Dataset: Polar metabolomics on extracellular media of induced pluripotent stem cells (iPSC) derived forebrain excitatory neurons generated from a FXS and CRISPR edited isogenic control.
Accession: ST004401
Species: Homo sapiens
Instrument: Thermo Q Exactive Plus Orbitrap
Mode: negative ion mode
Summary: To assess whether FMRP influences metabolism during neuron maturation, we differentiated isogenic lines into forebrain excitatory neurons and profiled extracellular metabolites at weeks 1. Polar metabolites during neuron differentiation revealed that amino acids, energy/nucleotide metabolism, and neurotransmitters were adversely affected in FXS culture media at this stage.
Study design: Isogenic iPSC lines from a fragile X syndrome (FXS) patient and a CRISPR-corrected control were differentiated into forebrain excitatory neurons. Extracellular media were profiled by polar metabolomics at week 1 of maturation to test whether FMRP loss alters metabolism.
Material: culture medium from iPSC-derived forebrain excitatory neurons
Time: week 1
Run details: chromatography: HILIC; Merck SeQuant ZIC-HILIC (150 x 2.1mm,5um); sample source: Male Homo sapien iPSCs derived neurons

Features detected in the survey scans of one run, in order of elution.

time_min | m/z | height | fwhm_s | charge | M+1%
0.11 | 106.036 | 8.0e4 | 6 | - | -
0.11 | 94.037 | 5.0e4 | 10 | - | -
0.11 | 164.890 | 3.3e4 | 7 | - | -
0.13 | 71.013 | 3.5e4 | 15 | - | -
0.13 | 207.139 | 3.4e4 | 6 | - | -
0.23 | 106.036 | 9.6e4 | 7 | - | -
0.23 | 141.030 | 6.1e4 | 12 | - | -
0.23 | 163.051 | 5.4e4 | 6 | - | -
0.23 | 214.092 | 4.2e4 | 9 | - | -
0.23 | 106.005 | 4.1e4 | 7 | - | -
0.23 | 132.867 | 4.1e4 | 7 | - | -
0.23 | 123.038 | 4.0e4 | 6 | - | -
0.23 | 205.109 | 3.2e4 | 6 | - | -
0.25 | 141.020 | 4.0e4 | 7 | - | -
0.25 | 95.979 | 3.8e4 | 7 | - | -
0.25 | 133.991 | 3.6e4 | 16 | - | -
0.28 | 122.966 | 5.2e4 | 20 | - | -
0.28 | 147.075 | 4.8e4 | 13 | - | -
0.28 | 186.067 | 4.7e4 | 26 | - | -
0.28 | 151.014 | 3.8e4 | 9 | - | -
0.28 | 147.019 | 3.7e4 | 7 | - | -
0.28 | 188.939 | 3.4e4 | 10 | - | -
0.30 | 106.044 | 9.1e4 | 13 | - | -
0.30 | 185.070 | 3.3e4 | 9 | - | -
0.33 | 92.974 | 4.1e4 | 16 | - | -
0.35 | 94.037 | 3.7e4 | 9 | - | -
0.38 | 106.043 | 8.3e4 | 6 | - | -
0.38 | 163.050 | 4.6e4 | 13 | - | -
0.38 | 126.066 | 3.7e4 | 6 | - | -
0.40 | 192.041 | 4.4e4 | 22 | - | -
0.40 | 143.070 | 4.3e4 | 34 | - | -
0.40 | 185.154 | 4.2e4 | 29 | - | -
0.42 | 93.019 | 3.1e4 | 7 | - | -
0.45 | 84.044 | 4.6e4 | 22 | - | -
0.45 | 206.068 | 4.5e4 | 9 | - | -
0.45 | 205.109 | 4.1e4 | 6 | - | -
0.45 | 134.059 | 3.5e4 | 7 | - | -
0.45 | 103.998 | 3.1e4 | 6 | - | -
0.45 | 158.126 | 3.0e4 | 10 | - | -
0.47 | 106.043 | 8.2e4 | 13 | - | -
0.47 | 123.038 | 5.0e4 | 12 | - | -
0.47 | 153.066 | 4.5e4 | 15 | - | -
0.50 | 142.050 | 5.2e4 | 28 | - | -
0.50 | 126.055 | 4.6e4 | 19 | - | -
0.50 | 151.039 | 3.8e4 | 19 | - | -
0.50 | 157.086 | 3.6e4 | 9 | - | -
0.50 | 219.052 | 3.3e4 | 9 | - | -
0.52 | 117.020 | 2.2e5 | 13 | - | -
0.52 | 151.014 | 4.4e4 | 19 | - | -
0.52 | 94.037 | 4.2e4 | 19 | - | -
0.52 | 171.030 | 3.9e4 | 13 | - | -
0.55 | 188.065 | 5.2e4 | 7 | - | -
0.55 | 204.052 | 4.8e4 | 20 | - | -
0.55 | 93.019 | 4.5e4 | 10 | - | -
0.55 | 85.039 | 3.8e4 | 9 | - | -
0.55 | 188.046 | 3.5e4 | 10 | - | -
0.57 | 99.055 | 5.6e4 | 45 | - | -
0.59 | 112.984 | 5.4e4 | 23 | - | -
0.59 | 174.086 | 4.1e4 | 13 | - | -
0.59 | 217.109 | 4.1e4 | 15 | - | -
0.59 | 233.155 | 3.8e4 | 4 | - | -
0.62 | 186.041 | 6.3e4 | 19 | - | -
0.62 | 175.098 | 5.1e4 | 26 | - | -
0.62 | 195.052 | 4.3e4 | 6 | - | -
0.62 | 173.065 | 4.2e4 | 7 | - | -
0.62 | 181.072 | 3.5e4 | 6 | - | -
0.62 | 158.081 | 3.5e4 | 7 | - | -
0.62 | 178.081 | 3.4e4 | 15 | - | -
0.64 | 79.956 | 8.3e4 | 98 | - | -
0.64 | 114.933 | 3.4e4 | 6 | - | -
0.64 | 219.175 | 3.4e4 | 9 | - | -
0.69 | 95.979 | 4.9e4 | 32 | - | -
0.69 | 191.118 | 4.1e4 | 22 | - | -
0.69 | 178.025 | 3.4e4 | 12 | - | -
0.69 | 165.030 | 3.3e4 | 6 | - | -
0.72 | 147.075 | 3.3e4 | 7 | - | -
0.74 | 136.998 | 3.8e4 | 22 | - | -
0.74 | 165.019 | 3.5e4 | 9 | - | -
0.76 | 194.057 | 5.4e4 | 42 | - | -
0.76 | 216.052 | 4.8e4 | 6 | - | -
0.76 | 85.003 | 4.8e4 | 6 | - | -
0.76 | 123.038 | 4.5e4 | 20 | - | -
0.76 | 80.010 | 4.0e4 | 6 | - | -
0.76 | 162.041 | 3.7e4 | 7 | - | -
0.76 | 158.126 | 3.3e4 | 6 | - | -
0.79 | 121.029 | 2.1e5 | 99 | - | -
0.79 | 164.890 | 4.6e4 | 9 | - | -
0.79 | 163.025 | 3.7e4 | 19 | - | -
0.84 | 106.036 | 8.4e4 | 16 | - | -
0.84 | 174.041 | 7.6e4 | 90 | - | -
0.84 | 171.030 | 5.7e4 | 16 | - | -
0.84 | 136.039 | 4.0e4 | 6 | - | -
0.84 | 207.052 | 3.6e4 | 6 | - | -
0.86 | 175.025 | 5.5e4 | 45 | - | -
0.86 | 190.081 | 5.1e4 | 16 | - | -
0.86 | 90.970 | 4.7e4 | 25 | - | -
0.86 | 134.059 | 4.4e4 | 13 | - | -
0.86 | 163.051 | 4.4e4 | 22 | - | -
0.86 | 108.027 | 4.3e4 | 10 | - | -
0.86 | 178.081 | 3.7e4 | 7 | - | -
0.86 | 111.008 | 3.2e4 | 9 | - | -
0.88 | 106.044 | 1.1e5 | 7 | - | -
0.88 | 141.020 | 6.3e4 | 15 | - | -
0.88 | 163.070 | 6.1e4 | 38 | - | -
0.88 | 198.042 | 5.3e4 | 19 | - | -
0.88 | 145.059 | 5.2e4 | 12 | - | -
0.88 | 216.052 | 5.2e4 | 19 | - | -
0.88 | 71.013 | 5.1e4 | 38 | - | -
0.88 | 129.045 | 5.0e4 | 16 | - | -
0.88 | 179.093 | 4.9e4 | 16 | - | -
0.88 | 167.045 | 4.6e4 | 13 | - | -
0.88 | 160.087 | 4.3e4 | 17 | - | -
0.88 | 175.098 | 4.3e4 | 6 | - | -
0.88 | 125.054 | 4.1e4 | 12 | - | -
0.88 | 106.004 | 4.0e4 | 13 | - | -
0.88 | 113.023 | 3.8e4 | 10 | - | -
0.93 | 165.019 | 5.0e4 | 7 | - | -
0.96 | 117.020 | 2.6e5 | 31 | - | -
0.96 | 186.041 | 6.2e4 | 15 | - | -
0.96 | 186.067 | 6.1e4 | 23 | - | -
0.96 | 201.041 | 5.8e4 | 26 | - | -
0.96 | 85.039 | 5.5e4 | 23 | - | -
0.96 | 174.086 | 5.3e4 | 15 | - | -
0.96 | 95.979 | 3.9e4 | 6 | - | -
0.96 | 192.041 | 3.2e4 | 6 | - | -
0.96 | 112.014 | 3.2e4 | 10 | - | -
0.98 | 76.987 | 6.8e4 | 7 | - | -
0.98 | 164.057 | 5.9e4 | 44 | - | -
0.98 | 152.038 | 5.6e4 | 20 | - | -
0.98 | 147.075 | 4.9e4 | 28 | - | -
0.98 | 214.092 | 4.4e4 | 22 | - | -
0.98 | 208.062 | 4.3e4 | 10 | - | -
0.98 | 185.154 | 4.1e4 | 10 | - | -
0.98 | 207.052 | 3.9e4 | 10 | - | -
1.01 | 179.093 | 4.6e4 | 15 | - | -
1.01 | 134.059 | 4.5e4 | 6 | - | -
1.01 | 96.019 | 3.9e4 | 7 | - | -
1.03 | 133.991 | 3.7e4 | 12 | - | -
1.03 | 185.070 | 3.6e4 | 7 | - | -
1.03 | 151.025 | 3.5e4 | 9 | - | -
1.05 | 112.003 | 4.5e4 | 6 | - | -
1.05 | 211.081 | 3.8e4 | 6 | - | -
1.05 | 158.081 | 3.4e4 | 6 | - | -
1.05 | 178.025 | 3.3e4 | 7 | - | -
1.08 | 90.970 | 4.4e4 | 17 | - | -
1.08 | 82.048 | 3.2e4 | 7 | - | -
1.08 | 268.925 | 3.1e4 | 17 | - | -
1.13 | 83.032 | 5.5e4 | 67 | - | -
1.13 | 112.984 | 5.0e4 | 35 | - | -
1.13 | 185.154 | 4.2e4 | 6 | - | -
1.13 | 167.045 | 4.1e4 | 15 | - | -
1.13 | 106.004 | 3.8e4 | 6 | - | -
1.13 | 93.019 | 3.7e4 | 17 | - | -
1.13 | 173.065 | 3.6e4 | 9 | - | -
1.15 | 172.957 | 6.5e4 | 109 | - | -
1.15 | 94.037 | 4.7e4 | 6 | - | -
1.15 | 126.066 | 3.6e4 | 9 | - | -
1.18 | 157.086 | 3.8e4 | 7 | - | -
1.20 | 120.043 | 3.8e4 | 6 | - | -
1.20 | 178.081 | 3.7e4 | 15 | - | -
1.20 | 85.039 | 3.6e4 | 16 | - | -
1.22 | 115.003 | 8.9e4 | 60 | - | -
1.22 | 93.028 | 4.7e4 | 26 | - | -
1.22 | 165.018 | 4.5e4 | 20 | - | -
1.22 | 204.052 | 4.3e4 | 7 | - | -
1.22 | 160.087 | 3.5e4 | 13 | - | -
1.22 | 158.081 | 3.2e4 | 6 | - | -
1.25 | 122.966 | 6.4e4 | 87 | - | -
1.25 | 133.991 | 3.8e4 | 10 | - | -
1.25 | 181.036 | 3.6e4 | 9 | - | -
1.27 | 171.030 | 5.2e4 | 9 | - | -
1.27 | 71.013 | 4.8e4 | 20 | - | -
1.27 | 127.014 | 4.7e4 | 13 | - | -
1.27 | 123.038 | 4.3e4 | 10 | - | -
1.27 | 211.082 | 3.9e4 | 6 | - | -
1.27 | 108.027 | 3.7e4 | 15 | - | -
1.30 | 192.089 | 5.8e4 | 38 | - | -
1.30 | 145.059 | 5.0e4 | 32 | - | -
1.30 | 113.023 | 5.0e4 | 23 | - | -
1.30 | 163.050 | 4.5e4 | 23 | - | -
1.30 | 221.104 | 4.4e4 | 10 | - | -
1.30 | 221.068 | 4.4e4 | 20 | - | -
1.30 | 134.059 | 4.3e4 | 29 | - | -
1.30 | 205.109 | 3.9e4 | 12 | - | -
1.30 | 91.012 | 3.8e4 | 12 | - | -
1.30 | 229.092 | 3.6e4 | 4 | - | -
1.32 | 176.065 | 6.2e4 | 50 | - | -
1.32 | 143.070 | 4.6e4 | 39 | - | -
1.32 | 185.070 | 4.4e4 | 10 | - | -
1.32 | 99.925 | 4.2e4 | 9 | - | -
1.32 | 202.109 | 3.8e4 | 7 | - | -
1.32 | 191.118 | 3.4e4 | 12 | - | -
1.32 | 163.014 | 3.4e4 | 7 | - | -
1.32 | 162.041 | 3.2e4 | 9 | - | -
1.35 | 90.970 | 4.2e4 | 9 | - | -
1.35 | 185.154 | 4.1e4 | 13 | - | -
1.37 | 147.019 | 3.5e4 | 9 | - | -
1.37 | 132.867 | 3.1e4 | 6 | - | -
1.39 | 188.065 | 4.2e4 | 9 | - | -
1.42 | 106.036 | 7.2e4 | 7 | - | -
